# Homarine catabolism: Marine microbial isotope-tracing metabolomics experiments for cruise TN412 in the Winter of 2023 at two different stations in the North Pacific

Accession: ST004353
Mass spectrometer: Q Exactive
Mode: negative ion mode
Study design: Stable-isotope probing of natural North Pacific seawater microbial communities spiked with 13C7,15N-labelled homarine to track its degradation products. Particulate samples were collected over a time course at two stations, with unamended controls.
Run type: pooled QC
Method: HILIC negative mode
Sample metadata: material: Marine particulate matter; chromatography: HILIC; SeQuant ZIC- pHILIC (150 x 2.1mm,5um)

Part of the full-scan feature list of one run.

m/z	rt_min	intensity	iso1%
113.035	21.22	1.7e5	-
198.078	21.22	1.7e5	-
185.083	21.22	1.1e5	-
205.073	21.22	9.3e4	-
158.035	21.22	8.4e4	-
164.057	21.22	6.8e4	-
215.094	21.22	5.4e4	-
191.943	21.22	4.3e4	-
108.039	21.24	9.7e4	-
61.027	21.24	7.1e4	-
187.958	21.24	6.4e4	-
71.013	21.24	6.1e4	-
155.045	21.24	5.8e4	-
201.089	21.24	4.5e4	-
61.017	21.25	1.6e5	-
61.036	21.25	7.5e4	-
256.424	21.25	6.3e4	-
230.955	21.25	5.0e4	-
61.001	21.27	4.0e5	-
206.952	21.27	9.0e4	-
76.003	21.28	1.0e5	-
93.019	21.28	5.3e4	-
218.105	21.28	5.0e4	-
230.068	21.28	4.3e4	-
146.024	21.28	4.3e4	-
108.019	21.30	4.8e5	-
65.997	21.30	4.5e5	-
124.051	21.30	4.3e5	-
86.024	21.30	3.8e5	-
97.040	21.30	3.5e5	-
111.055	21.30	3.2e5	-
69.008	21.30	3.2e5	-
186.078	21.30	2.6e5	-
99.019	21.30	2.4e5	-
61.017	21.30	2.3e5	-
173.046	21.30	2.3e5	-
61.115	21.30	2.0e5	-
152.046	21.30	1.9e5	-
96.056	21.30	1.8e5	-
135.030	21.30	1.7e5	-
98.035	21.30	1.6e5	-
117.020	21.30	1.5e5	-
174.067	21.30	1.5e5	-
138.030	21.30	1.4e5	-
127.050	21.30	1.4e5	-
151.062	21.30	1.4e5	-
104.024	21.30	1.3e5	-
191.057	21.30	1.2e5	-
112.039	21.30	1.2e5	-
121.029	21.30	1.1e5	-
188.057	21.30	1.0e5	-
151.051	21.30	1.0e5	-
100.039	21.30	1.0e5	-
142.040	21.30	9.3e4	-
225.089	21.30	8.9e4	-
115.014	21.30	8.6e4	-
147.056	21.30	8.2e4	-
169.051	21.30	8.0e4	-
85.040	21.30	7.4e4	-
123.030	21.30	7.0e4	-
220.084	21.30	6.6e4	-
141.066	21.30	6.2e4	-
167.057	21.30	5.6e4	-
125.071	21.30	5.2e4	-
126.019	21.30	5.1e4	-
255.100	21.30	4.8e4	-
101.035	21.30	4.8e4	-
215.068	21.30	4.4e4	-
181.073	21.30	4.4e4	-
149.082	21.30	4.4e4	-
189.041	21.30	4.3e4	-
175.062	21.31	5.0e5	-
133.051	21.31	4.7e5	-
121.040	21.31	4.7e5	-
159.067	21.31	4.6e5	-
171.067	21.31	4.6e5	12
123.055	21.31	4.5e5	-
93.008	21.31	4.5e5	-
157.051	21.31	4.4e5	-
98.024	21.31	4.0e5	-
149.046	21.31	3.3e5	-
187.062	21.31	3.2e5	-
147.067	21.31	3.2e5	-
189.078	21.31	3.0e5	-
116.024	21.31	2.9e5	-
89.013	21.31	2.9e5	-
160.051	21.31	2.9e5	-
133.040	21.31	2.8e5	-
177.078	21.31	2.7e5	-
119.024	21.31	2.7e5	-
138.066	21.31	2.7e5	-
111.019	21.31	2.6e5	-
161.046	21.31	2.5e5	-
144.056	21.31	2.4e5	-
172.062	21.31	2.3e5	-
94.029	21.31	2.3e5	-
135.055	21.31	2.1e5	-
202.073	21.31	2.1e5	-
146.072	21.31	2.1e5	-
146.035	21.31	2.0e5	-
166.062	21.31	1.9e5	-
164.046	21.31	1.9e5	-
108.056	21.31	1.8e5	-
190.073	21.31	1.8e5	-
134.071	21.31	1.7e5	-
139.050	21.31	1.6e5	-
120.019	21.31	1.5e5	-
201.078	21.31	1.5e5	-
150.030	21.31	1.5e5	-
165.077	21.31	1.4e5	-
193.073	21.31	1.3e5	-
228.089	21.31	1.3e5	-
184.062	21.31	1.3e5	-
119.060	21.31	1.3e5	-
191.093	21.31	1.3e5	-
183.067	21.31	1.3e5	-
135.067	21.31	1.2e5	-
160.062	21.31	1.2e5	-
137.046	21.31	1.1e5	-
158.046	21.31	1.1e5	-
164.082	21.31	1.1e5	-
172.051	21.31	1.1e5	-
159.031	21.31	1.0e5	-
176.082	21.31	1.0e5	-
117.045	21.31	9.8e4	-
149.035	21.31	9.3e4	-
199.062	21.31	9.3e4	-
200.057	21.31	9.2e4	-
174.078	21.31	8.8e4	-
155.036	21.31	8.8e4	-
204.089	21.31	8.4e4	-
230.105	21.31	8.1e4	-
119.035	21.31	7.9e4	-
93.045	21.31	7.7e4	-
203.057	21.31	7.7e4	-
135.019	21.31	7.6e4	-
162.030	21.31	7.3e4	-
99.055	21.31	7.3e4	-
217.073	21.31	7.3e4	-
176.057	21.31	7.0e4	-
229.084	21.31	6.9e4	-
218.068	21.31	6.7e4	-
112.051	21.31	6.4e4	-
219.089	21.31	6.4e4	-
95.060	21.31	6.3e4	-
170.047	21.31	6.3e4	-
158.072	21.31	6.2e4	-
115.050	21.31	6.1e4	-
137.071	21.31	6.0e4	-
185.046	21.31	5.5e4	-
182.047	21.31	5.5e4	-
84.019	21.33	2.3e5	-
114.019	21.33	1.6e5	-
73.016	21.33	1.4e5	-
161.083	21.33	1.2e5	-
232.084	21.33	6.0e4	-
242.105	21.33	5.3e4	-
187.073	21.33	4.7e4	-
103.029	21.33	4.4e4	-
61.009	21.33	4.2e4	-
226.073	21.38	4.9e4	-
216.089	21.39	1.6e5	-
156.056	21.39	1.1e5	-
312.897	21.39	6.5e4	-
153.066	21.39	5.2e4	-
199.074	21.39	4.8e4	-
127.014	21.39	4.8e4	-
82.048	21.39	4.8e4	-
125.035	21.41	2.9e5	-
178.062	21.41	1.5e5	-
79.029	21.41	1.2e5	-
147.030	21.41	1.1e5	-
190.062	21.41	8.1e4	-
165.041	21.41	6.3e4	-
84.044	21.41	5.7e4	-
160.070	21.41	5.0e4	-
146.046	21.41	4.8e4	-
144.020	21.41	4.3e4	-
162.067	21.42	3.6e5	-
137.035	21.42	2.7e5	-
67.029	21.42	2.5e5	-
140.046	21.42	2.1e5	-
173.083	21.42	2.0e5	-
123.019	21.42	1.7e5	-
179.057	21.42	1.2e5	-
154.061	21.42	1.1e5	-
162.078	21.42	1.1e5	-
176.046	21.42	1.0e5	-
110.024	21.42	9.9e4	-
196.063	21.42	8.8e4	-
168.077	21.42	7.7e4	-
180.077	21.42	7.2e4	-
168.041	21.42	7.1e4	-
237.089	21.42	6.8e4	-
244.084	21.42	6.7e4	-
211.074	21.42	6.7e4	-
177.041	21.42	6.7e4	-
85.003	21.42	6.5e4	-
153.030	21.42	6.4e4	-
137.054	21.42	6.4e4	-
92.013	21.42	5.9e4	-
93.028	21.42	5.6e4	-
221.937	21.42	5.3e4	-
139.937	21.42	5.0e4	-
96.019	21.42	5.0e4	-
178.073	21.42	4.9e4	-
121.059	21.42	4.8e4	-
256.922	21.44	5.5e4	-
242.933	21.44	4.4e4	-
256.424	21.45	5.6e4	-
61.027	21.47	6.9e4	-
137.940	21.48	2.2e5	-
115.029	21.48	9.4e4	-
100.003	21.48	8.3e4	-
96.044	21.48	6.4e4	-
136.014	21.48	4.9e4	-
78.918	21.48	4.9e4	-
133.984	21.50	2.7e5	-
96.008	21.50	1.7e5	-
94.004	21.50	1.6e5	-
110.043	21.50	1.5e5	-
84.008	21.50	1.1e5	-
84.027	21.50	9.8e4	-
72.992	21.50	9.5e4	-
141.030	21.50	8.9e4	-
69.016	21.50	6.6e4	-
156.041	21.50	6.4e4	-
129.030	21.50	5.5e4	-
145.973	21.50	4.9e4	-
253.925	21.52	5.0e4	-
221.943	21.53	5.1e4	-
254.924	21.53	4.2e4	-
214.082	21.55	9.0e4	-
151.039	21.55	5.1e4	-
121.028	21.61	8.9e4	-
263.912	21.62	4.5e4	-
207.948	21.64	5.0e4	-
133.051	21.66	4.4e5	8
61.017	21.66	3.6e5	-
220.938	21.66	6.9e4	-
168.077	21.66	5.9e4	-
218.068	21.66	5.5e4	-
135.066	21.67	8.1e4	-
226.073	21.67	5.4e4	-
61.036	21.69	8.2e4	-
187.958	21.69	5.5e4	-
189.041	21.69	5.0e4	-
129.045	21.69	4.6e4	-
118.004	21.70	5.7e4	-
239.105	21.70	5.0e4	-
139.062	21.70	5.0e4	-
215.094	21.70	4.4e4	-
215.069	21.70	4.3e4	-
198.956	21.72	5.4e4	-
243.932	21.72	4.3e4	-
220.084	21.75	6.8e4	-
182.057	21.75	6.4e4	-
242.105	21.75	5.7e4	-
163.051	21.75	4.6e4	-
131.043	21.75	4.5e4	-
144.056	21.76	2.6e5	-
244.084	21.76	6.0e4	-
144.019	21.76	5.2e4	-
256.424	21.78	4.5e4	-
107.037	21.79	9.8e4	-
96.044	21.79	5.8e4	-
103.029	21.79	5.5e4	-
186.067	21.79	5.4e4	-
254.924	21.79	4.8e4	-
220.945	21.81	6.5e4	-
83.032	21.81	5.3e4	-
300.924	21.81	4.4e4	-
115.050	21.83	7.5e4	-
312.398	21.83	7.2e4	-
178.073	21.83	6.6e4	-
122.024	21.83	6.2e4	-
109.003	21.83	5.5e4	-
167.046	21.83	5.2e4	-
145.040	21.84	5.4e4	-
199.073	21.84	4.9e4	-
121.028	21.86	7.9e4	-
61.027	21.86	5.7e4	-
120.019	21.87	2.2e5	-
61.017	21.87	2.0e5	-
109.941	21.87	1.1e5	-
213.089	21.87	7.0e4	-
168.041	21.87	6.1e4	-
206.068	21.87	5.4e4	-
119.048	21.87	5.4e4	-
117.020	21.89	1.7e5	-
119.060	21.89	1.3e5	-
174.042	21.89	4.6e4	-
160.062	21.90	1.2e5	-
93.019	21.90	4.3e4	-
214.081	21.92	1.2e5	-
139.937	21.92	4.7e4	-
243.434	21.92	4.6e4	-
129.055	21.92	4.4e4	-
61.017	21.93	2.7e5	-
61.036	21.93	9.9e4	-
101.035	21.93	6.9e4	-
156.041	21.93	6.6e4	-
119.043	21.93	5.0e4	-
194.057	21.93	4.8e4	-
94.979	21.95	4.2e5	-
121.028	21.98	1.1e5	-
117.020	22.01	1.3e5	-
153.066	22.01	6.2e4	-
136.014	22.01	5.8e4	-
220.938	22.03	7.6e4	-
206.068	22.03	5.2e4	-
151.070	22.03	5.2e4	-
126.019	22.04	6.5e4	-
152.082	22.07	6.3e4	-
182.047	22.07	5.2e4	-
137.071	22.07	5.1e4	-
188.082	22.07	4.9e4	-
97.040	22.09	4.2e5	-
111.055	22.09	3.8e5	-
138.066	22.09	3.3e5	-
146.035	22.09	3.0e5	-
160.051	22.09	2.8e5	-
137.035	22.09	2.8e5	-
84.019	22.09	2.6e5	-
94.029	22.09	2.2e5	-
104.024	22.09	1.8e5	-
117.020	22.09	1.3e5	-
191.093	22.09	1.1e5	-
94.040	22.09	1.1e5	-
93.045	22.09	1.1e5	-
200.094	22.09	9.8e4	-
210.078	22.09	9.6e4	-
155.035	22.09	8.4e4	-
61.027	22.09	7.7e4	-
87.019	22.09	7.3e4	-
139.062	22.09	6.4e4	-
237.089	22.09	6.1e4	-
158.054	22.09	5.2e4	-
111.936	22.09	4.7e4	-
114.019	22.11	1.7e5	-
72.008	22.11	1.1e5	-
115.014	22.11	9.3e4	-
100.003	22.11	9.2e4	-
112.051	22.11	5.9e4	-
99.055	22.11	5.3e4	-
163.070	22.11	5.3e4	-
61.037	22.11	4.7e4	-
80.024	22.11	4.5e4	-
147.019	22.11	4.3e4	-
146.046	22.12	7.4e4	-
128.034	22.12	6.3e4	-
78.918	22.14	5.1e4	-
221.439	22.14	4.6e4	-
90.970	22.15	5.0e5	-
172.070	22.15	4.5e4	-
61.001	22.17	4.3e5	-
182.056	22.17	7.3e4	-
83.032	22.17	7.1e4	-
197.083	22.17	6.9e4	-
242.105	22.17	6.3e4	-
126.066	22.17	4.4e4	-
61.027	22.22	6.3e4	-
157.011	22.22	5.1e4	-
110.043	22.23	1.8e5	-
172.062	22.25	2.8e5	-
135.055	22.25	2.6e5	-
158.046	22.25	1.6e5	-
115.029	22.25	1.5e5	-
92.032	22.25	1.4e5	-
185.083	22.25	1.3e5	-
176.082	22.25	1.2e5	-
185.046	22.25	1.1e5	-
210.059	22.25	1.1e5	-
200.057	22.25	1.1e5	-
199.062	22.25	1.1e5	-
196.062	22.25	1.1e5	-
119.035	22.25	1.0e5	-
178.073	22.25	9.2e4	-
229.084	22.25	9.1e4	-
132.039	22.25	8.6e4	-
219.089	22.25	8.3e4	-
148.062	22.25	8.2e4	-
241.084	22.25	7.7e4	-
192.077	22.25	7.5e4	-
218.105	22.25	7.1e4	-
218.068	22.25	6.8e4	-
223.074	22.25	6.0e4	-
186.067	22.25	5.9e4	-
149.071	22.25	5.9e4	-
153.066	22.25	4.9e4	-
175.025	22.25	4.9e4	-
112.998	22.25	4.7e4	-
226.923	22.25	4.2e4	-
173.083	22.26	2.0e5	-
94.004	22.26	1.7e5	-
188.057	22.26	1.5e5	-
176.046	22.26	1.2e5	-
165.041	22.26	8.1e4	-
172.070	22.26	5.7e4	-
162.067	22.28	5.2e5	-
